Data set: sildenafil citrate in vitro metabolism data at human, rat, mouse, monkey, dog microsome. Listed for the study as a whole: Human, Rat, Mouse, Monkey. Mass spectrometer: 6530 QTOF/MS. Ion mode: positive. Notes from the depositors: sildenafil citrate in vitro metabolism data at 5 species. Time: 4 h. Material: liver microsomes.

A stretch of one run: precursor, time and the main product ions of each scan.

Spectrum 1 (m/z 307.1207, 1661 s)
<pre>
103.051 [0.19]
105.068 [0.29]
132.881 [0.09]
133.064 [0.46]
135.007 [0.12]
146.038 [0.26]
147.038 [0.21]
161.058 [0.49]
162.066 [0.13]
174.037 [0.13]
186.894 [0.08]
189.053 [0.57]
202.024 [0.30]
202.909 [0.25]
203.028 [0.26]
217.050 [1.00]
218.051 [0.23]
256.073 [0.14]
</pre>

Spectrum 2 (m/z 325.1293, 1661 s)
<pre>
116.971 [0.16]
121.096 [0.17]
123.010 [0.25]
127.026 [0.17]
134.958 [0.21]
138.960 [0.49]
138.999 [0.13]
152.981 [0.19]
156.957 [0.20]
171.870 [0.16]
176.942 [0.36]
194.033 [0.10]
202.904 [1.00]
220.914 [0.13]
244.872 [0.16]
248.846 [0.17]
262.888 [0.21]
314.129 [0.26]
</pre>

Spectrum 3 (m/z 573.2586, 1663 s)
<pre>
225.008 [0.02]
227.099 [0.04]
271.109 [0.02]
341.174 [0.01]
343.139 [0.29]
344.148 [0.04]
379.845 [0.02]
397.000 [0.02]
400.284 [0.02]
413.175 [0.02]
424.765 [0.01]
457.196 [0.03]
501.239 [0.10]
502.032 [0.01]
502.248 [0.07]
503.229 [0.02]
530.171 [0.01]
573.257 [1.00]
</pre>

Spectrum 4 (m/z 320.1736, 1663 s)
<pre>
100.053 [0.77]
100.934 [0.14]
105.075 [0.32]
116.957 [0.26]
125.059 [0.49]
129.070 [0.24]
136.987 [0.23]
142.989 [0.24]
143.022 [0.16]
159.888 [0.30]
161.068 [0.31]
177.914 [0.42]
185.088 [0.15]
187.018 [0.15]
190.956 [0.17]
197.059 [0.15]
202.909 [1.00]
219.027 [0.16]
</pre>

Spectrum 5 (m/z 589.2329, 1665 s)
<pre>
139.077 [0.47]
229.053 [0.19]
259.133 [1.00]
309.086 [0.40]
316.881 [0.11]
319.806 [0.22]
329.155 [0.11]
339.176 [0.12]
344.976 [0.46]
360.858 [0.13]
363.137 [0.28]
390.744 [0.15]
429.152 [0.08]
429.218 [0.10]
454.305 [0.08]
475.220 [0.09]
523.613 [0.10]
582.721 [0.09]
</pre>

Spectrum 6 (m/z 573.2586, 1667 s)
<pre>
102.975 [0.02]
140.073 [0.02]
187.139 [0.02]
254.114 [0.02]
271.109 [0.05]
289.124 [0.01]
326.826 [0.03]
342.913 [0.01]
343.143 [0.40]
344.138 [0.05]
388.899 [0.02]
407.767 [0.02]
425.027 [0.05]
429.202 [0.02]
475.226 [0.02]
501.219 [0.11]
502.239 [0.03]
573.258 [1.00]
</pre>

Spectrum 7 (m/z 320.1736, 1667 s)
<pre>
100.047 [0.92]
112.971 [0.17]
140.915 [0.17]
140.954 [0.39]
143.974 [0.27]
144.941 [0.21]
146.951 [0.12]
160.932 [0.27]
165.066 [0.17]
165.910 [0.16]
168.862 [0.25]
168.938 [0.12]
181.985 [0.21]
182.908 [0.11]
186.916 [0.28]
192.878 [0.24]
202.911 [1.00]
220.056 [0.30]
</pre>

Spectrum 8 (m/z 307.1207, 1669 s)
<pre>
105.065 [0.09]
118.040 [0.16]
133.064 [0.93]
135.114 [0.10]
140.960 [0.29]
146.037 [0.66]
147.042 [0.17]
149.060 [0.11]
161.060 [0.56]
173.073 [0.14]
174.032 [0.42]
185.026 [0.13]
188.049 [0.12]
189.053 [0.30]
202.029 [0.80]
202.909 [0.31]
217.047 [1.00]
229.043 [0.11]
</pre>

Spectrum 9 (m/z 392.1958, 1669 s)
<pre>
100.046 [1.00]
116.080 [0.22]
130.994 [0.54]
154.956 [0.66]
172.960 [0.20]
178.944 [0.24]
182.966 [0.21]
186.118 [0.50]
188.991 [0.31]
198.951 [0.58]
211.932 [0.24]
213.042 [0.52]
214.933 [0.44]
229.913 [0.22]
256.903 [0.27]
260.829 [0.33]
276.891 [0.27]
337.241 [0.24]
</pre>

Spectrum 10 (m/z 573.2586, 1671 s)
<pre>
123.047 [0.03]
227.090 [0.03]
242.104 [0.02]
271.123 [0.07]
285.902 [0.03]
317.107 [0.02]
325.123 [0.03]
343.142 [0.33]
344.143 [0.12]
379.378 [0.02]
452.316 [0.01]
459.976 [0.02]
485.195 [0.06]
501.238 [0.09]
501.308 [0.03]
502.222 [0.03]
503.237 [0.03]
573.254 [1.00]
</pre>

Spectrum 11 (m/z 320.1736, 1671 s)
<pre>
100.010 [0.15]
100.047 [0.63]
118.086 [0.80]
132.086 [1.00]
132.959 [0.34]
141.046 [0.15]
149.023 [0.37]
156.961 [0.24]
159.899 [0.11]
176.908 [0.30]
177.065 [0.29]
199.057 [0.15]
202.903 [0.52]
206.812 [0.26]
218.021 [0.55]
229.040 [0.30]
258.072 [0.17]
286.905 [0.24]
</pre>

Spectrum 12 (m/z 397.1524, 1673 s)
<pre>
111.056 [0.19]
123.076 [0.65]
140.071 [0.33]
157.893 [0.39]
158.007 [0.19]
160.910 [0.18]
166.993 [0.33]
168.002 [0.34]
188.146 [0.24]
202.909 [0.25]
209.910 [0.49]
214.820 [0.27]
237.915 [0.21]
262.882 [0.34]
266.132 [0.25]
267.104 [0.45]
280.879 [0.40]
340.784 [1.00]
</pre>

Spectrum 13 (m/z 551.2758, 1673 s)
<pre>
100.046 [1.00]
163.103 [0.21]
192.141 [0.13]
223.963 [0.18]
242.858 [0.20]
253.885 [0.14]
259.077 [0.24]
267.899 [0.22]
287.050 [0.38]
306.826 [0.31]
309.244 [0.27]
371.367 [0.35]
371.667 [0.68]
374.870 [0.24]
407.280 [0.69]
428.780 [0.17]
489.792 [0.26]
495.301 [0.23]
</pre>

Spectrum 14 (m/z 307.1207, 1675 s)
<pre>
100.927 [0.11]
103.031 [0.11]
106.075 [0.09]
110.986 [0.09]
115.052 [0.14]
118.042 [0.45]
133.063 [0.12]
134.002 [0.14]
146.034 [0.21]
161.060 [0.59]
162.064 [0.08]
174.032 [0.38]
189.061 [0.30]
190.060 [0.25]
202.027 [0.34]
202.904 [0.09]
217.050 [1.00]
218.056 [0.22]
</pre>

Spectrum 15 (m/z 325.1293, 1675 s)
<pre>
100.932 [0.87]
107.082 [0.39]
122.966 [0.30]
127.871 [0.50]
128.871 [0.66]
130.912 [0.48]
132.021 [0.75]
133.100 [0.49]
146.010 [0.31]
148.972 [0.43]
152.899 [0.36]
155.866 [0.57]
161.089 [0.33]
168.094 [0.26]
177.880 [0.41]
195.014 [0.47]
202.909 [0.91]
220.922 [1.00]
</pre>

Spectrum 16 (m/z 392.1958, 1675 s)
<pre>
100.049 [1.00]
101.046 [0.32]
113.010 [0.35]
117.072 [0.36]
119.088 [0.29]
123.084 [0.19]
156.887 [0.14]
162.120 [0.29]
163.041 [0.16]
177.095 [0.28]
194.887 [0.14]
194.918 [0.14]
198.991 [0.14]
202.915 [0.19]
240.855 [0.19]
251.080 [0.14]
294.099 [0.13]
356.191 [0.16]
</pre>

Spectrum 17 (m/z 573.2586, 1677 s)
<pre>
197.110 [0.01]
253.102 [0.02]
256.999 [0.02]
271.117 [0.04]
279.813 [0.01]
301.083 [0.04]
307.129 [0.01]
327.133 [0.04]
328.139 [0.04]
333.188 [0.02]
343.141 [0.22]
344.138 [0.05]
348.837 [0.02]
362.982 [0.02]
501.239 [0.08]
502.247 [0.03]
525.314 [0.02]
573.258 [1.00]
</pre>

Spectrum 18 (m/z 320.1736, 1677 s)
<pre>
100.051 [1.00]
101.022 [0.39]
101.057 [0.25]
119.092 [0.43]
121.106 [0.21]
122.953 [0.52]
125.056 [0.44]
140.914 [0.49]
140.958 [0.77]
148.896 [0.30]
160.967 [0.40]
171.063 [0.20]
172.933 [0.45]
184.895 [0.31]
189.069 [0.21]
200.894 [0.18]
201.013 [0.46]
202.036 [0.21]
</pre>

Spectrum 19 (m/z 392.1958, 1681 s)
<pre>
100.050 [0.57]
101.060 [0.27]
151.972 [0.54]
154.965 [1.00]
156.958 [0.55]
158.934 [0.42]
169.933 [0.41]
184.068 [0.34]
200.896 [0.33]
202.989 [0.25]
204.907 [0.38]
232.867 [0.41]
245.912 [0.46]
247.080 [0.33]
261.917 [0.44]
273.135 [0.24]
273.848 [0.66]
301.698 [0.28]
</pre>

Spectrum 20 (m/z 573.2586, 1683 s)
<pre>
181.013 [0.02]
216.858 [0.02]
245.118 [0.02]
255.116 [0.03]
271.117 [0.09]
289.016 [0.02]
290.133 [0.02]
299.148 [0.02]
325.130 [0.02]
343.138 [0.34]
387.853 [0.02]
395.067 [0.02]
429.204 [0.04]
476.755 [0.03]
485.188 [0.03]
501.239 [0.10]
504.215 [0.02]
573.259 [1.00]
</pre>

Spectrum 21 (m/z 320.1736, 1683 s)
<pre>
100.049 [1.00]
107.043 [0.40]
116.996 [0.15]
121.070 [0.22]
132.919 [0.12]
132.966 [0.14]
135.058 [0.09]
139.967 [0.25]
140.959 [0.12]
141.911 [0.16]
153.024 [0.13]
154.969 [0.22]
176.965 [0.15]
177.903 [0.51]
182.890 [0.18]
196.973 [0.60]
202.904 [0.31]
204.983 [0.23]
</pre>

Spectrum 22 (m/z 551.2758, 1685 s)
<pre>
100.050 [0.38]
140.069 [1.00]
144.039 [0.33]
174.918 [0.35]
179.096 [0.20]
183.078 [0.18]
268.124 [0.16]
305.836 [0.23]
325.955 [0.17]
326.844 [0.20]
371.805 [0.17]
376.168 [0.18]
394.833 [0.33]
410.833 [0.26]
422.832 [0.50]
437.848 [0.16]
476.214 [0.19]
515.278 [0.57]
</pre>

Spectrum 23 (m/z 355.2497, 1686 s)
<pre>
105.072 [0.90]
119.047 [0.44]
123.094 [0.28]
139.917 [0.65]
141.040 [0.51]
161.133 [0.51]
162.880 [0.30]
164.886 [0.30]
166.015 [0.22]
166.870 [0.77]
173.953 [0.21]
178.923 [0.42]
179.005 [0.22]
182.975 [0.42]
192.934 [0.47]
202.911 [0.83]
220.921 [1.00]
260.913 [0.22]
</pre>

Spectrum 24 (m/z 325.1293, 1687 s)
<pre>
100.961 [0.26]
107.084 [0.71]
138.976 [0.82]
140.914 [0.75]
146.967 [0.57]
160.896 [0.20]
179.953 [0.18]
184.855 [0.22]
184.899 [0.20]
188.922 [0.27]
189.928 [0.54]
192.061 [0.72]
192.887 [0.62]
198.012 [0.78]
202.816 [0.49]
202.911 [1.00]
224.892 [0.38]
262.888 [0.20]
</pre>

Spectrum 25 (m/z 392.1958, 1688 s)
<pre>
100.045 [0.73]
101.050 [0.19]
102.015 [0.20]
105.068 [0.14]
110.960 [0.39]
136.063 [1.00]
137.030 [0.37]
140.975 [0.29]
211.146 [0.15]
215.078 [0.37]
215.869 [0.26]
216.849 [0.18]
217.052 [0.29]
220.923 [0.18]
225.890 [0.17]
248.944 [0.30]
300.863 [0.22]
318.165 [0.16]
</pre>

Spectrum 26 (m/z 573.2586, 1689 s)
<pre>
193.023 [0.02]
219.122 [0.04]
271.118 [0.03]
272.119 [0.02]
289.130 [0.03]
290.126 [0.03]
312.888 [0.03]
325.145 [0.05]
342.125 [0.03]
343.134 [0.30]
344.144 [0.03]
429.207 [0.02]
485.231 [0.02]
486.195 [0.02]
501.236 [0.19]
502.242 [0.04]
529.223 [0.04]
573.258 [1.00]
</pre>

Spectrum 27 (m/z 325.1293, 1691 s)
<pre>
110.958 [0.15]
113.043 [0.49]
113.931 [0.09]
114.961 [0.27]
119.084 [0.09]
126.882 [0.16]
126.988 [0.14]
133.908 [0.16]
138.956 [0.36]
139.918 [0.17]
140.916 [0.25]
140.946 [0.21]
154.968 [0.17]
184.900 [0.12]
186.908 [0.23]
188.952 [0.25]
202.909 [1.00]
316.719 [0.15]
</pre>

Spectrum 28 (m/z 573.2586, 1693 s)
<pre>
102.057 [0.01]
122.027 [0.02]
138.064 [0.03]
169.122 [0.04]
211.092 [0.04]
223.098 [0.01]
253.103 [0.02]
271.119 [0.09]
325.121 [0.01]
326.122 [0.03]
343.142 [0.39]
344.144 [0.06]
378.809 [0.02]
485.198 [0.02]
486.210 [0.02]
501.230 [0.17]
502.254 [0.04]
573.259 [1.00]
</pre>

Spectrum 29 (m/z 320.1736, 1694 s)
<pre>
100.052 [1.00]
104.998 [0.15]
108.080 [0.26]
122.064 [0.23]
124.934 [0.16]
125.059 [0.14]
128.029 [0.14]
130.079 [0.33]
135.111 [0.27]
140.957 [0.24]
146.034 [0.39]
151.039 [0.40]
153.061 [0.15]
159.070 [0.14]
159.916 [0.12]
170.918 [0.13]
174.886 [0.22]
196.959 [0.28]
</pre>

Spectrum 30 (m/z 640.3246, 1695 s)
<pre>
100.048 [0.50]
123.036 [1.00]
136.063 [0.64]
277.136 [0.18]
307.113 [0.14]
308.803 [0.29]
309.019 [0.17]
325.162 [0.38]
332.859 [0.16]
338.195 [0.15]
352.913 [0.21]
360.204 [0.49]
419.386 [0.12]
437.159 [0.16]
443.175 [0.36]
476.916 [0.14]
557.774 [0.33]
585.254 [0.45]
</pre>

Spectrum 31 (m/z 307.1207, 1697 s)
<pre>
101.037 [0.12]
116.063 [0.06]
118.042 [0.12]
133.068 [0.09]
136.997 [0.07]
144.919 [0.09]
146.038 [0.10]
161.065 [0.26]
162.907 [0.06]
164.949 [0.09]
184.902 [0.06]
188.906 [0.08]
189.058 [0.15]
190.059 [0.06]
202.027 [0.27]
202.907 [0.14]
217.053 [1.00]
218.055 [0.20]
</pre>

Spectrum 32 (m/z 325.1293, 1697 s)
<pre>
112.100 [0.16]
116.968 [0.31]
117.065 [0.15]
120.903 [0.47]
134.963 [0.22]
135.978 [0.15]
139.921 [0.36]
140.913 [0.21]
140.955 [0.23]
160.895 [0.29]
170.033 [0.14]
171.865 [0.13]
180.868 [0.19]
190.938 [0.34]
196.968 [0.12]
202.906 [1.00]
220.921 [0.38]
239.002 [0.17]
</pre>

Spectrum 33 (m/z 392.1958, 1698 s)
<pre>
131.088 [0.45]
148.080 [0.43]
167.081 [0.77]
174.964 [0.44]
183.110 [0.27]
190.012 [0.33]
194.079 [0.51]
213.873 [0.24]
217.039 [0.40]
226.904 [0.26]
229.906 [0.56]
230.900 [0.61]
235.068 [0.42]
238.047 [0.25]
245.009 [0.90]
248.901 [0.39]
257.900 [0.29]
270.075 [1.00]
</pre>

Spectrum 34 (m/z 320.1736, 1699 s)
<pre>
100.049 [1.00]
102.996 [0.09]
109.967 [0.11]
123.092 [0.32]
127.878 [0.40]
129.904 [0.14]
133.995 [0.11]
140.962 [0.25]
144.059 [0.13]
145.013 [0.26]
160.960 [0.11]
184.901 [0.14]
188.926 [0.22]
202.017 [0.14]
202.913 [0.09]
214.023 [0.15]
220.911 [0.22]
223.113 [0.07]
</pre>

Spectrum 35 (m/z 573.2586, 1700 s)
<pre>
111.039 [0.04]
137.058 [0.02]
175.074 [0.02]
211.139 [0.01]
253.114 [0.02]
270.952 [0.02]
271.119 [0.05]
273.113 [0.02]
325.130 [0.02]
341.088 [0.01]
341.163 [0.02]
343.140 [0.34]
344.144 [0.07]
485.183 [0.03]
501.235 [0.12]
502.232 [0.03]
503.246 [0.02]
573.259 [1.00]
</pre>

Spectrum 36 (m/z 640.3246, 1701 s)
<pre>
100.048 [1.00]
113.062 [0.13]
136.063 [0.87]
137.057 [0.21]
137.086 [0.12]
178.083 [0.14]
215.092 [0.17]
267.119 [0.11]
317.158 [0.12]
339.134 [0.14]
382.003 [0.10]
382.718 [0.14]
413.793 [0.23]
488.162 [0.14]
493.195 [0.11]
500.718 [0.10]
502.245 [0.11]
554.248 [0.30]
</pre>

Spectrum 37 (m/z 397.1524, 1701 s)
<pre>
109.044 [0.25]
116.961 [0.23]
119.093 [0.16]
123.060 [0.24]
127.023 [1.00]
143.112 [0.26]
152.067 [0.19]
152.095 [0.16]
158.021 [0.42]
159.075 [0.24]
164.988 [0.20]
195.096 [0.31]
204.939 [0.32]
220.924 [0.29]
244.942 [0.54]
260.922 [0.16]
280.879 [0.22]
325.127 [0.51]
</pre>

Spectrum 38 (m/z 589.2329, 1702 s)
<pre>
127.086 [1.00]
140.913 [0.89]
142.068 [0.29]
178.044 [0.12]
185.126 [0.20]
254.905 [0.23]
267.124 [0.21]
281.133 [0.96]
290.181 [0.19]
336.193 [0.28]
344.148 [0.18]
362.909 [0.12]
449.813 [0.34]
459.216 [0.32]
476.219 [0.22]
519.221 [0.13]
520.234 [0.45]
533.355 [0.19]
</pre>

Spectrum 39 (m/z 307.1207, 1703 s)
<pre>
118.042 [0.50]
131.051 [0.26]
133.067 [0.31]
133.097 [0.15]
146.034 [0.21]
152.899 [0.15]
161.061 [0.61]
162.062 [0.18]
174.034 [0.43]
178.949 [0.16]
189.053 [0.35]
195.025 [0.17]
202.028 [0.95]
202.911 [0.19]
203.029 [0.43]
217.051 [1.00]
218.051 [0.21]
229.054 [0.20]
</pre>

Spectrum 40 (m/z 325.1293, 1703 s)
<pre>
113.007 [0.59]
127.877 [0.90]
134.972 [0.46]
140.955 [0.98]
150.914 [0.44]
155.870 [0.33]
164.066 [0.33]
164.971 [0.35]
171.865 [0.55]
178.960 [0.48]
181.105 [0.45]
186.907 [1.00]
187.901 [0.28]
192.953 [0.24]
196.964 [0.65]
202.908 [0.76]
221.836 [0.37]
277.023 [0.28]
</pre>

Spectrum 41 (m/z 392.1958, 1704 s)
<pre>
100.047 [1.00]
108.080 [0.53]
118.135 [0.26]
123.077 [0.24]
134.095 [0.26]
136.065 [0.26]
140.911 [0.47]
168.944 [0.26]
178.032 [0.25]
202.907 [0.33]
214.872 [0.27]
216.866 [0.24]
229.915 [0.39]
232.867 [0.24]
260.916 [0.22]
274.844 [0.25]
291.176 [0.21]
302.837 [0.22]
</pre>

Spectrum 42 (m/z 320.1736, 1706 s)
<pre>
100.047 [1.00]
103.956 [0.43]
114.972 [0.17]
117.072 [0.28]
123.064 [0.21]
124.963 [0.23]
125.059 [0.26]
125.943 [0.08]
138.962 [0.09]
140.966 [0.11]
142.076 [0.08]
172.956 [0.11]
176.101 [0.15]
184.903 [0.18]
196.972 [0.17]
202.921 [0.41]
203.027 [0.12]
205.042 [0.21]
</pre>

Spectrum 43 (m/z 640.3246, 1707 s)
<pre>
100.050 [1.00]
101.054 [0.25]
112.072 [0.16]
136.061 [0.59]
217.106 [0.14]
269.991 [0.25]
331.190 [0.68]
365.831 [0.27]
451.750 [0.13]
463.813 [0.21]
466.307 [0.17]
473.178 [0.31]
509.326 [0.23]
563.385 [0.31]
564.023 [0.20]
574.264 [0.58]
597.315 [0.53]
626.202 [0.33]
</pre>

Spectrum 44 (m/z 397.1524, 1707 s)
<pre>
119.081 [0.44]
123.084 [0.97]
154.970 [0.75]
169.993 [0.36]
184.924 [0.32]
192.988 [0.20]
202.903 [0.44]
203.882 [0.32]
204.121 [0.25]
209.044 [0.27]
218.855 [0.72]
220.920 [1.00]
224.942 [0.22]
244.881 [0.51]
258.915 [0.51]
263.107 [0.79]
278.876 [0.58]
297.077 [0.73]
</pre>

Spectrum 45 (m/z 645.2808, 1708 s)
<pre>
167.063 [0.11]
181.875 [0.08]
204.101 [0.15]
211.098 [0.14]
234.999 [0.09]
253.102 [0.06]
325.131 [0.27]
326.146 [0.13]
327.124 [0.10]
343.139 [0.99]
344.149 [0.11]
383.251 [0.15]
456.730 [0.09]
509.771 [0.06]
573.256 [0.77]
574.268 [0.32]
627.323 [0.06]
645.277 [1.00]
</pre>

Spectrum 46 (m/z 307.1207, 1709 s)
<pre>
105.072 [0.31]
118.037 [0.12]
132.953 [0.13]
133.029 [0.16]
133.064 [0.32]
134.068 [0.13]
146.032 [0.32]
149.027 [0.11]
161.059 [0.48]
162.003 [0.13]
162.058 [0.28]
189.055 [0.42]
202.026 [0.28]
202.914 [0.19]
203.028 [0.26]
214.859 [0.12]
217.054 [1.00]
229.051 [0.10]
</pre>

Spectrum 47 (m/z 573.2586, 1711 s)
<pre>
107.088 [0.03]
153.046 [0.02]
181.047 [0.01]
217.093 [0.01]
253.106 [0.03]
255.046 [0.02]
269.181 [0.02]
289.129 [0.01]
327.131 [0.05]
343.141 [0.42]
344.145 [0.06]
356.826 [0.02]
413.236 [0.02]
458.217 [0.03]
485.207 [0.02]
501.236 [0.13]
502.242 [0.04]
573.260 [1.00]
</pre>

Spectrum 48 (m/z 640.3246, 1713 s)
<pre>
100.048 [1.00]
101.049 [0.09]
127.042 [0.06]
136.058 [0.20]
143.071 [0.20]
144.014 [0.05]
170.933 [0.09]
209.123 [0.07]
295.022 [0.12]
325.121 [0.09]
343.159 [0.07]
371.180 [0.09]
377.193 [0.05]
426.878 [0.07]
473.314 [0.06]
475.556 [0.09]
477.871 [0.11]
563.371 [0.05]
</pre>

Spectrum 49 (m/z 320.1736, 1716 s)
<pre>
100.047 [0.93]
101.054 [0.22]
105.072 [0.40]
113.974 [0.77]
132.917 [1.00]
140.911 [0.83]
140.964 [0.51]
143.088 [0.40]
143.919 [0.29]
152.986 [0.75]
156.941 [0.56]
157.950 [0.23]
180.919 [0.22]
184.897 [0.78]
186.905 [0.38]
196.862 [0.26]
202.912 [0.34]
217.045 [0.53]
</pre>

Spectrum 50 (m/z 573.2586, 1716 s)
<pre>
136.081 [0.03]
165.093 [0.04]
195.104 [0.02]
199.985 [0.02]
223.957 [0.04]
231.094 [0.04]
325.126 [0.06]
343.138 [0.40]
344.137 [0.08]
344.229 [0.02]
345.146 [0.04]
351.031 [0.03]
429.234 [0.03]
485.184 [0.05]
501.234 [0.17]
502.238 [0.02]
503.237 [0.06]
573.260 [1.00]
</pre>

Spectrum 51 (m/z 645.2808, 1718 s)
<pre>
154.156 [0.12]
271.119 [0.04]
325.130 [0.40]
343.139 [0.53]
344.134 [0.09]
391.019 [0.04]
415.154 [0.05]
469.347 [0.09]
501.235 [0.10]
501.293 [0.04]
505.195 [0.06]
530.907 [0.05]
538.165 [0.04]
559.257 [0.04]
570.335 [0.05]
573.261 [0.83]
574.258 [0.29]
645.285 [1.00]
</pre>

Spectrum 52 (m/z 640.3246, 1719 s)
<pre>
100.048 [1.00]
100.112 [0.04]
101.051 [0.18]
133.092 [0.03]
136.058 [0.22]
184.145 [0.07]
187.067 [0.05]
188.114 [0.04]
265.156 [0.03]
297.184 [0.05]
325.167 [0.04]
345.027 [0.04]
429.874 [0.05]
445.125 [0.04]
467.069 [0.04]
497.851 [0.07]
583.235 [0.03]
588.458 [0.03]
</pre>

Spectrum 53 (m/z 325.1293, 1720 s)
<pre>
111.083 [0.58]
121.064 [0.22]
128.968 [0.24]
138.966 [0.27]
144.941 [0.21]
166.961 [0.62]
167.094 [0.58]
170.967 [0.33]
182.900 [0.30]
184.911 [0.75]
195.117 [0.09]
202.912 [1.00]
209.925 [0.13]
220.915 [0.37]
224.775 [0.11]
231.887 [0.24]
246.883 [0.83]
265.155 [0.13]
</pre>

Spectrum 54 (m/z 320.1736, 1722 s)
<pre>
100.050 [1.00]
112.962 [0.21]
115.038 [0.29]
116.025 [0.34]
121.060 [0.20]
125.060 [0.22]
129.069 [0.48]
130.094 [0.21]
132.921 [0.36]
139.009 [0.23]
139.913 [0.39]
142.929 [0.19]
142.971 [0.28]
156.911 [0.22]
157.958 [0.31]
160.052 [0.29]
178.940 [0.24]
186.914 [0.25]
</pre>

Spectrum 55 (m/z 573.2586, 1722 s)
<pre>
119.089 [0.02]
125.070 [0.05]
171.870 [0.02]
184.068 [0.03]
234.084 [0.03]
271.117 [0.02]
343.137 [0.44]
343.727 [0.02]
344.139 [0.04]
345.122 [0.02]
355.034 [0.02]
391.961 [0.03]
501.241 [0.16]
502.242 [0.03]
509.861 [0.02]
529.218 [0.03]
545.264 [0.01]
573.261 [1.00]
</pre>

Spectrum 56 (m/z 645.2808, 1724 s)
<pre>
124.029 [0.05]
234.152 [0.05]
235.135 [0.08]
263.085 [0.05]
325.125 [0.29]
326.122 [0.04]
331.781 [0.19]
343.144 [0.56]
415.171 [0.16]
490.933 [0.04]
501.234 [0.07]
502.250 [0.04]
503.785 [0.08]
573.259 [0.74]
574.261 [0.20]
575.267 [0.06]
627.308 [0.04]
645.278 [1.00]
</pre>

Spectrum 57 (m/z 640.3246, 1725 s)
<pre>
100.048 [1.00]
101.052 [0.10]
107.055 [0.04]
117.050 [0.13]
125.017 [0.05]
127.034 [0.04]
143.076 [0.03]
197.035 [0.03]
225.087 [0.04]
262.034 [0.10]
298.824 [0.06]
320.110 [0.03]
379.384 [0.03]
403.208 [0.02]
445.746 [0.03]
504.037 [0.05]
540.236 [0.03]
573.255 [0.17]
</pre>

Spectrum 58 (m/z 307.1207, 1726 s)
<pre>
128.945 [0.14]
133.067 [0.57]
136.009 [0.15]
146.035 [0.39]
147.037 [0.15]
159.039 [0.22]
161.058 [0.39]
162.057 [0.17]
173.057 [0.16]
174.031 [0.15]
189.049 [0.35]
201.922 [0.18]
202.028 [0.68]
203.032 [0.42]
210.861 [0.32]
214.058 [0.13]
217.055 [1.00]
229.049 [0.29]
</pre>

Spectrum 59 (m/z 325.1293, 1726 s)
<pre>
107.088 [0.33]
111.895 [0.41]
130.978 [0.28]
142.075 [0.93]
150.084 [0.23]
170.102 [0.21]
171.867 [0.23]
182.913 [0.21]
184.898 [0.41]
184.938 [0.28]
199.932 [0.25]
200.922 [0.24]
202.908 [1.00]
210.920 [0.31]
219.884 [0.29]
220.873 [0.38]
244.878 [0.41]
245.984 [0.20]
</pre>

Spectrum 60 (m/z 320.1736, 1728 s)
<pre>
100.046 [1.00]
112.967 [0.37]
114.962 [0.22]
123.084 [0.22]
130.975 [0.42]
132.924 [0.33]
149.056 [0.20]
154.965 [0.37]
155.900 [0.41]
156.962 [0.22]
160.907 [0.27]
194.983 [0.37]
195.017 [0.60]
196.967 [0.41]
199.904 [0.26]
200.990 [0.24]
202.905 [0.62]
249.803 [0.25]
</pre>
